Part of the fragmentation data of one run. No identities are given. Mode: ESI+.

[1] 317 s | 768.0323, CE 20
73.0645=14
87.0441=19
87.0805=19
89.0598=100
101.0595=14
101.0965=14
103.0753=51
117.0912=18
129.0901=14
131.1070=13
133.0855=91
145.1224=18
147.1011=46
161.1163=14
177.1119=27
191.1271=28
301.1166=20
319.1302=18

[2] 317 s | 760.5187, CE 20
87.0436=19
87.0810=16
89.0598=100
101.0601=15
101.0963=22
103.0753=57
117.0909=14
129.0909=14
133.0856=73
145.1235=19
147.1021=42
177.1108=30
184.0723=53
191.1268=30
205.1443=14
301.1191=41
315.1339=19
758.5714=47

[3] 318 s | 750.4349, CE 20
85.0644=4
87.0437=6
87.0800=4
89.0596=23
101.0965=4
103.0751=10
115.1119=4
117.0900=4
133.0853=20
145.1238=3
147.1018=7
177.1120=7
191.1264=4
205.1426=4
235.1546=4
301.1176=100
302.1207=20
750.4280=16

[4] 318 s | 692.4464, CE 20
73.0649=6
87.0799=6
89.0597=49
101.0592=9
103.0753=25
133.0858=28
147.1018=16
159.1388=8
177.1113=10
191.1272=9
414.2996=84
415.3036=33
432.3113=51
433.3163=22
450.3200=100
451.3246=27
452.3316=6
692.4506=13

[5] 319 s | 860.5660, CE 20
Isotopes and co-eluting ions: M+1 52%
87.0805=18
89.0595=44
101.0964=9
103.0758=14
131.1061=11
133.0857=42
147.1015=19
177.1126=11
191.1265=15
393.2372=15
414.3003=100
415.3025=31
432.3118=60
433.3135=27
450.3224=71
451.3280=34
842.5497=12
860.5646=54

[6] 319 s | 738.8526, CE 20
85.0644=14
87.0443=14
87.0817=15
89.0594=100
101.0599=24
101.0958=17
103.0758=49
117.0911=18
129.0908=18
133.0853=65
145.1219=16
147.1009=42
159.1365=16
177.1122=19
191.1263=44
301.1174=65
302.1240=22
496.3359=18

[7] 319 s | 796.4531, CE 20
87.0438=5
87.0797=6
89.0597=29
101.0592=5
103.0753=19
129.0904=4
133.0857=25
145.1211=5
147.1015=14
161.1174=4
177.1109=6
191.1277=6
205.1437=4
235.1534=4
351.1525=4
496.3394=100
497.3435=37
498.3456=7

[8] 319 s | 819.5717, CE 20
87.0431=15
87.0799=17
89.0596=100
103.0753=61
115.1116=16
117.0899=17
133.0858=83
145.1218=17
147.1013=37
159.1363=22
161.1171=15
177.1121=33
191.1275=32
205.1432=16
393.2405=18
496.3414=28
522.3538=43
524.3743=33

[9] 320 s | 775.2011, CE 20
73.0287=9
87.0433=17
87.0799=16
89.0598=100
101.0606=11
101.0955=10
103.0761=45
117.0909=13
129.0907=11
131.1065=14
133.0856=60
145.1228=13
147.1015=38
177.1120=23
191.1273=17
205.1425=10
293.1961=9
775.2102=9

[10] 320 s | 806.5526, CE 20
85.0648=11
87.0803=19
89.0596=100
101.0596=15
101.0960=13
103.0756=55
115.1121=15
133.0861=63
145.1222=13
147.1010=42
159.1385=11
177.1117=23
184.0733=18
191.1271=27
205.1414=12
301.1182=27
496.3414=99
497.3431=32

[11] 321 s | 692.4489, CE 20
89.0599=27
101.0970=5
103.0758=14
133.0862=19
147.1019=7
177.1112=9
191.1266=5
243.1330=6
414.3001=100
415.3041=33
416.3102=7
432.3089=51
433.3138=19
434.3178=5
450.3223=98
451.3254=31
452.3271=7
692.4490=15

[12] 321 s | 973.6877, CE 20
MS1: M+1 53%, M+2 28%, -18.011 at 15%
450.3218=5
496.3379=6
521.3441=3
522.3550=39
523.3605=13
524.3719=100
525.3765=29
526.3746=5
973.6758=3

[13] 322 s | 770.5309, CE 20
85.0645=17
87.0804=26
89.0596=100
101.0593=17
101.0960=20
103.0755=55
129.0903=16
131.1075=15
133.0858=95
145.1218=16
147.1013=45
159.1378=15
161.1155=20
177.1121=38
191.1277=30
205.1412=17
301.1190=25
319.1288=36

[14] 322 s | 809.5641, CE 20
87.0440=20
87.0801=25
89.0600=100
101.0597=22
101.0959=25
103.0756=51
115.1122=19
131.1064=21
133.0853=87
147.1018=52
177.1113=33
184.0714=16
191.1273=28
205.1435=19
301.1165=31
496.3394=84
497.3401=18
806.5656=17

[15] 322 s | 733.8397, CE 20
73.0642=9
85.0646=9
87.0439=21
87.0802=13
89.0598=100
101.0605=19
103.0753=41
129.0911=9
133.0856=69
145.1207=15
147.1017=34
159.1377=13
177.1133=19
191.1280=22
205.1418=14
301.1178=79
302.1219=16
496.3402=16

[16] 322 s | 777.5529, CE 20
73.0278=13
87.0432=14
87.0810=20
89.0595=100
101.0598=20
101.0959=15
103.0754=62
115.1120=18
117.0908=20
129.0922=17
131.1081=16
133.0860=71
145.1220=21
147.1011=42
177.1114=41
191.1267=27
205.1422=17
775.5484=13

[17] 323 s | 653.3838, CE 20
89.0594=61
103.0748=21
133.0862=35
147.1006=21
191.1281=16
243.1327=90
313.2740=58
314.2758=25
393.2392=100
394.2443=20
653.3787=41

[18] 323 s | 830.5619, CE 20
73.0283=18
87.0438=20
87.0804=20
89.0596=100
101.0592=21
101.0959=22
103.0754=57
115.1104=22
117.0903=20
131.1069=21
133.0862=78
147.1022=50
177.1120=33
191.1275=31
301.1174=18
496.3425=19
522.3571=19
524.3730=24

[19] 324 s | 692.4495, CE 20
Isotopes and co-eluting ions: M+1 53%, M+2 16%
89.0596=17
101.0607=3
103.0752=7
133.0857=14
147.1016=7
177.1116=4
191.1269=5
243.1338=7
414.3004=100
415.3045=32
416.3082=6
432.3105=58
433.3141=21
434.3185=4
450.3219=95
451.3256=30
452.3290=7
692.4491=17

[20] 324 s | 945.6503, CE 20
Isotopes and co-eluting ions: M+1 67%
496.3405=100
497.3443=34
498.3474=6
945.6521=3

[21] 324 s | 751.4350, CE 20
87.0811=3
89.0599=17
101.0598=3
101.0960=4
103.0754=10
133.0859=13
147.1018=9
177.1114=5
191.1267=4
301.1180=100
302.1216=21
751.4357=10

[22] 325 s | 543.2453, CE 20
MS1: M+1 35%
104.1078=4
184.0726=6
197.0805=4
255.1115=8
299.1385=6
301.1175=100
302.1201=16
303.1253=4
541.1108=27

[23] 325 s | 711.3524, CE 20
73.0650=10
87.0443=8
87.0805=10
89.0598=71
101.0601=10
101.0963=8
103.0757=26
117.0905=6
129.0914=6
133.0857=43
145.1225=6
147.1011=22
161.1165=7
177.1123=13
191.1266=14
205.1416=8
301.1178=100
302.1205=17

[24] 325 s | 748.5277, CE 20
87.0438=4
87.0813=3
89.0595=19
101.0600=3
103.0755=11
117.0911=4
133.0859=15
147.1016=8
177.1115=6
191.1274=3
301.1174=100
302.1209=17
748.5218=3

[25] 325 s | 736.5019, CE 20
87.0435=17
87.0803=14
89.0596=100
101.0592=11
101.0959=15
103.0755=53
115.1119=10
117.0906=9
129.0903=12
133.0863=71
145.1216=12
147.1017=33
161.1171=12
177.1121=26
191.1284=20
301.1192=87
302.1209=24
496.3421=32

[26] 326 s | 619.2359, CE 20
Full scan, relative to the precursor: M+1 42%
255.1109=6
301.1179=100
302.1222=17
617.2635=6

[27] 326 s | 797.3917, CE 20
73.0284=6
87.0440=7
87.0802=9
89.0597=36
101.0602=7
101.0960=7
103.0752=20
117.0912=7
131.1064=6
133.0859=28
145.1234=6
147.1020=16
177.1117=8
191.1271=10
351.1580=7
496.3400=100
497.3443=32
498.3475=7

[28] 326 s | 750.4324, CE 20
87.0442=3
87.0801=4
89.0597=19
101.0593=4
103.0754=10
115.1122=3
133.0856=17
147.1017=8
159.1375=3
161.1174=3
177.1113=6
191.1272=6
301.1179=100
302.1212=22
748.3641=4
748.5210=5
748.8593=4
750.4323=23

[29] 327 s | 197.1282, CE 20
84.0443=100

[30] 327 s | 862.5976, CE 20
87.0813=20
89.0596=75
103.0761=42
115.1119=17
129.0916=17
133.0862=62
145.1219=18
147.1019=45
177.1129=23
191.1279=34
414.3011=100
415.3042=40
432.3099=63
433.3169=23
450.3222=84
451.3233=47
860.5619=53
862.6007=25

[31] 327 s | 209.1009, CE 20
103.0393=100

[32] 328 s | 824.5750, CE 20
87.0802=21
89.0595=85
103.0756=42
117.0911=20
129.0913=16
133.0862=57
147.1014=40
177.1120=24
184.0726=18
191.1281=27
496.3398=18
522.3563=23
524.3704=62
525.3741=23
583.2548=100
584.2569=26
822.5592=15
824.5768=16

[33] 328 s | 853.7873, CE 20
73.0281=21
87.0432=19
87.0804=22
89.0599=100
101.0599=22
101.0959=27
103.0758=41
115.1117=16
117.0908=17
129.0910=21
131.1067=19
133.0860=94
147.1022=52
161.1170=17
177.1107=41
191.1278=35
496.3451=29
853.7904=16

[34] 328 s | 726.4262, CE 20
87.0435=17
87.0805=13
89.0597=100
101.0597=15
101.0961=23
103.0756=46
129.0914=16
133.0857=76
147.1017=38
177.1125=42
191.1268=26
205.1429=12
414.2997=56
415.3019=18
432.3123=20
433.3148=11
450.3219=44
451.3232=20

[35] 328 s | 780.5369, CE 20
87.0446=16
87.0803=20
89.0595=100
101.0601=17
101.0959=18
103.0757=55
129.0911=21
131.1068=16
133.0858=77
147.1015=52
161.1172=14
177.1122=36
184.0725=44
191.1270=29
235.1542=16
301.1159=16
496.3446=13
780.5422=22

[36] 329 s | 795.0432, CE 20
87.0445=7
87.0810=8
89.0597=46
101.0595=10
101.0962=9
103.0755=26
129.0907=6
131.1068=6
133.0858=38
147.1014=23
161.1171=5
177.1118=15
184.0731=9
191.1284=13
205.1436=8
496.3390=100
497.3457=33
792.5512=8

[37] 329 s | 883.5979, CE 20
87.0439=23
87.0803=25
89.0594=100
101.0592=20
103.0757=52
117.0912=20
129.0904=21
133.0859=84
147.1013=58
177.1120=30
191.1281=30
205.1427=20
414.2978=70
415.3052=30
432.3088=77
433.3124=31
450.3210=69
451.3247=35

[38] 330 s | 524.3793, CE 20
86.0961=4
104.1072=74
105.1114=5
184.0729=100
185.0767=7
506.3599=7
522.3560=43

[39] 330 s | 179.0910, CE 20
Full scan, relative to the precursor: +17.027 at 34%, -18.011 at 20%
105.0331=100

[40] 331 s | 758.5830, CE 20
87.0449=9
87.0807=12
89.0597=69
101.0605=10
101.0960=11
103.0756=40
117.0916=10
131.1062=13
133.0857=56
145.1224=12
147.1015=29
159.1368=9
161.1176=10
177.1128=24
184.0729=100
191.1277=22
205.1422=10
301.1178=16

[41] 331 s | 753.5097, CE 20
87.0442=20
87.0809=19
89.0599=100
101.0594=20
101.0963=16
103.0759=46
117.0910=19
129.0921=14
133.0860=80
145.1220=16
147.1016=49
177.1123=19
184.0731=21
191.1277=31
205.1421=14
235.1535=16
301.1176=51
302.1224=24

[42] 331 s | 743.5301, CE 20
73.0284=12
87.0445=12
87.0799=15
89.0596=100
101.0602=20
101.0962=15
103.0756=53
115.1116=10
117.0912=17
131.1063=11
133.0857=87
134.0889=10
145.1224=9
147.1011=38
177.1119=26
191.1273=31
205.1436=16
743.5223=14

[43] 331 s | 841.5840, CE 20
87.0800=31
89.0594=99
101.0603=25
101.0962=41
103.0757=50
115.1116=27
129.0906=28
131.1064=27
133.0855=100
145.1216=27
147.1006=43
177.1118=37
191.1276=35
496.3427=27
522.3546=30
524.3689=69
525.3777=30
839.5770=33

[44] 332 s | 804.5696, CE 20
73.0284=14
87.0444=13
87.0804=17
89.0598=100
101.0599=13
101.0958=17
103.0754=45
117.0912=13
129.0902=15
133.0859=81
147.1013=47
159.1373=14
177.1123=28
184.0723=25
191.1269=21
205.1416=21
496.3401=86
497.3433=30

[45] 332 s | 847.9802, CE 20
85.0644=16
87.0441=23
87.0804=21
89.0593=100
101.0963=19
103.0747=50
117.0913=21
131.1054=17
133.0857=91
145.1223=18
147.1017=40
161.1169=15
177.1120=27
191.1261=35
496.3406=26
522.3545=16
524.3715=45
525.3760=19

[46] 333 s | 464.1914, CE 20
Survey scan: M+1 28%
104.1063=17
184.0723=13
203.0706=20
288.1580=100
289.1604=23
414.2989=55
432.3102=30
450.3184=16
464.1890=86

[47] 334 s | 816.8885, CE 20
87.0438=12
87.0805=17
89.0596=64
101.0599=17
101.0956=13
103.0755=39
117.0910=11
129.0915=11
131.1063=11
133.0859=52
147.1008=36
177.1113=18
191.1276=16
205.1420=12
235.1534=10
496.3399=100
497.3435=36
814.5557=10

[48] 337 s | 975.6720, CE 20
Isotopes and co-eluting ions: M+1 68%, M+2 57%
89.0595=3
104.1080=3
480.3438=9
482.3244=3
482.3600=10
483.3661=3
496.3420=36
497.3408=13
510.3576=3
522.3595=4
524.3719=16
525.3771=5
973.6560=4
975.6782=100

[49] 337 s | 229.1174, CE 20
72.0811=100

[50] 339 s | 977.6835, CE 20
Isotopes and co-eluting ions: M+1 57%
480.3465=4
482.3212=3
482.3597=10
483.3602=4
496.3406=100
497.3443=28
498.3498=6
510.3591=5
522.3560=8
524.3705=14
525.3780=5
975.6749=44
977.6892=94

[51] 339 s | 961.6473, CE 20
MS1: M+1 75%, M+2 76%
496.3406=100
497.3435=29
498.3461=6
524.3715=17
525.3757=5
961.6495=7

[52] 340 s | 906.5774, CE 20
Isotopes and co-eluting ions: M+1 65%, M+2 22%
496.3404=100
497.3447=37
498.3466=7

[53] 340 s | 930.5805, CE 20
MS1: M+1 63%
496.3407=100
497.3439=27
498.3479=5
522.3563=8
524.3714=15
525.3748=3

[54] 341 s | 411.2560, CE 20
71.0856=18
85.1016=14
98.9838=25
155.0098=80
239.2383=14
313.2734=100
314.2786=19
393.2408=36

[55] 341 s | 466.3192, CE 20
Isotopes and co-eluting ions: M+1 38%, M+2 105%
86.0963=7
104.1072=100
105.1113=5
184.0730=91
209.1303=3
294.3149=6
319.2414=7
337.2532=16
338.2563=6
412.2859=51
413.2881=19
414.2997=6
430.2965=34
431.3002=11
448.3077=13
449.3100=7
450.3019=9
464.3152=17

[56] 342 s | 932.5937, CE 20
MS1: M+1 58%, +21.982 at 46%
496.3401=100
497.3439=36
498.3444=6
522.3553=9
524.3721=21
525.3743=6

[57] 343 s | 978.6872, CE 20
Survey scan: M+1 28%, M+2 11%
482.3607=5
496.3403=100
497.3433=30
498.3438=6
522.3564=12
523.3594=4
524.3714=27
525.3737=8
975.6736=16
976.6768=12
978.6929=25

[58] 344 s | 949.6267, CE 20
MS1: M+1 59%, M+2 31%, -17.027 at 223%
482.3626=4
496.3398=100
497.3432=27
498.3458=5
949.6301=4

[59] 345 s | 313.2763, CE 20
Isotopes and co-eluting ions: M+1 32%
313.2731=100

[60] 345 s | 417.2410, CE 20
155.0103=100

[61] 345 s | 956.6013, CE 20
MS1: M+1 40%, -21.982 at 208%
496.3400=100
497.3441=27
498.3463=5
520.3415=6
522.3553=19
523.3594=6
524.3713=41
525.3734=12

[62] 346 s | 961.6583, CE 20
496.3399=100
497.3439=33
498.3502=7
522.3568=8
523.3616=4
524.3712=53
525.3752=18
526.3787=5
961.6508=7

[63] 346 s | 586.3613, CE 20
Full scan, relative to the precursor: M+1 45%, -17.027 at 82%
104.1076=49
184.0727=54
355.2628=26
357.2797=100
358.2832=28
373.2736=21
566.3247=56
567.3308=16
568.3342=29
569.3441=23
570.3520=17
584.3379=39
586.3573=49

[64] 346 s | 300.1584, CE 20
86.0959=100

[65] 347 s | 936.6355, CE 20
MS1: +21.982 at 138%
496.3398=100
497.3449=57
498.3470=14
499.3507=5
522.3546=7
523.3607=8
524.3719=91
525.3743=28
526.3815=6

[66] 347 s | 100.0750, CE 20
100.0758=100

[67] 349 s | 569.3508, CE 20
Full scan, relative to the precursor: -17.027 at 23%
104.1070=95
184.0730=100
357.2764=19
569.3477=60

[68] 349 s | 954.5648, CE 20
496.3399=100
497.3435=29
498.3469=6
520.3418=7
522.3556=20
523.3599=6
524.3717=32
525.3777=4

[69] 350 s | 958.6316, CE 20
496.3396=100
497.3425=46
498.3459=8
520.3424=7
521.3408=3
522.3553=32
523.3608=11
524.3708=96
525.3754=28
526.3766=6

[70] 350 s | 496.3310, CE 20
104.1070=54
105.1108=3
184.0726=100
185.0763=6
478.3296=4

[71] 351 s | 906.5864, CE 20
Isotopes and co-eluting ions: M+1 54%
496.3402=100
497.3434=33
498.3474=7

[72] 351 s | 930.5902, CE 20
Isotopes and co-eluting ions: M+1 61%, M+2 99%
496.3403=100
497.3441=30
498.3467=5
522.3560=9
524.3713=17
525.3726=4

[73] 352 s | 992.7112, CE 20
104.1073=9
184.0734=7
496.3406=100
497.3442=29
498.3438=6
524.3702=8
599.4411=10
600.4468=4
989.6577=17
990.6692=12

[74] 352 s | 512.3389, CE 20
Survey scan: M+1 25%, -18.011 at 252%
86.0963=4
104.1072=98
105.1119=6
184.0730=68
185.0769=8
492.3441=7
509.3806=6
510.3560=100
510.3918=41
512.3360=26

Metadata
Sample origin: Homo sapiens
Instrument: Bruker Impact II QqTOF
Preparation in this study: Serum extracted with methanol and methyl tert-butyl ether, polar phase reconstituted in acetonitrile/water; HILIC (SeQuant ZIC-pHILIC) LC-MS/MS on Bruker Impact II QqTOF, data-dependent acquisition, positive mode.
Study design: Serum metabolomics of adults with NAFLD-related cirrhosis, grouped as compensated or decompensated at baseline. The study asks whether serum metabolic signatures support gut microbial signatures of hepatic decompensation.
Run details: material: serum; clinical group: compensated NAFLD-related cirrhosis; method: HILIC; SeQuant ZIC-pHILIC Column; Bruker Impact II QqTOF
Dataset: Cirrhosis-related metabolomics study
